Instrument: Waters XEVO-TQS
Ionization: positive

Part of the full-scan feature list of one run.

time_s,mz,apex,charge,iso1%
61,831.346,1.3e7,-,-
61,535.501,1.2e7,-,-
61,371.436,1.2e7,-,-
62,610.905,2.1e7,-,-
62,611.673,1.7e7,-,-
62,261.136,1.7e7,-,-
62,261.008,1.7e7,-,-
62,260.944,1.7e7,-,-
62,261.072,1.7e7,-,-
62,304.924,1.6e7,-,-
62,760.491,1.6e7,-,-
62,260.816,1.6e7,-,-
62,760.811,1.6e7,-,-
62,349.159,1.6e7,-,-
62,260.880,1.5e7,-,-
62,349.287,1.5e7,-,-
62,415.350,1.5e7,-,-
62,348.839,1.5e7,-,-
62,371.308,1.4e7,-,-
62,686.819,1.3e7,-,-
62,687.075,1.3e7,-,-
64,415.030,1.7e7,-,-
64,371.116,1.7e7,-,-
64,349.031,1.7e7,-,-
64,536.141,1.6e7,-,-
64,535.693,1.6e7,-,-
64,349.223,1.5e7,-,-
64,370.924,1.5e7,-,-
65,541.966,2.1e7,-,-
65,611.097,2.0e7,-,-
65,542.670,1.9e7,-,-
65,542.734,1.9e7,-,-
65,541.902,1.8e7,-,-
65,158.191,1.7e7,-,-
65,140.393,1.5e7,-,-
65,535.629,1.5e7,-,-
66,569.939,2.1e7,-,-
66,571.283,1.9e7,-,-
66,571.347,1.9e7,-,-
66,571.475,1.9e7,-,-
66,488.709,1.9e7,-,-
66,612.121,1.9e7,-,-
66,571.539,1.8e7,-,-
66,570.963,1.8e7,-,-
66,571.027,1.8e7,-,-
66,571.219,1.8e7,-,-
66,569.875,1.7e7,-,-
67,402.548,2.1e7,-,-
67,570.899,1.9e7,-,-
67,157.807,1.7e7,-,-
67,535.885,1.7e7,-,-
67,571.411,1.6e7,-,-
67,571.603,1.5e7,-,-
67,612.249,1.4e7,-,-
68,402.611,1.9e7,-,-
68,611.609,1.6e7,-,-
69,326.626,2.1e7,-,-
69,325.921,2.0e7,-,-
69,157.999,1.8e7,-,-
69,611.289,1.7e7,-,-
69,157.743,1.6e7,-,-
70,362.794,1.9e7,-,-
70,536.077,1.7e7,-,-
71,268.498,2.1e7,-,-
71,362.858,1.7e7,-,-
72,240.586,1.8e7,-,-
73,611.801,1.7e7,-,-
73,609.433,1.7e7,-,-
73,536.013,1.7e7,-,-
74,158.127,1.8e7,-,-
74,140.393,1.5e7,-,-
75,239.754,1.9e7,-,-
75,157.679,1.4e7,-,-
76,157.871,1.6e7,-,-
77,612.185,1.9e7,-,-
77,158.063,1.7e7,-,-
77,157.935,1.7e7,-,-
78,611.417,1.7e7,-,-
78,834.290,1.5e7,-,-
79,611.481,1.8e7,-,-
79,535.949,1.7e7,-,-
79,760.555,1.4e7,-,-
81,349.031,1.5e7,-,-
83,611.033,2.1e7,-,-
83,611.225,1.8e7,-,-
83,611.737,1.7e7,-,-
83,349.287,1.5e7,-,-
85,611.865,1.9e7,-,-
86,610.521,2.2e7,-,-
86,611.929,1.7e7,-,-
87,611.353,1.6e7,-,-
87,488.517,1.4e7,-,-
88,686.563,1.5e7,-,-
88,834.354,1.4e7,-,-
89,683.362,1.6e7,-,-
89,535.757,1.6e7,-,-
89,460.672,1.6e7,-,-
91,402.483,1.5e7,-,-
91,570.771,1.4e7,-,-
92,610.585,2.2e7,-,-
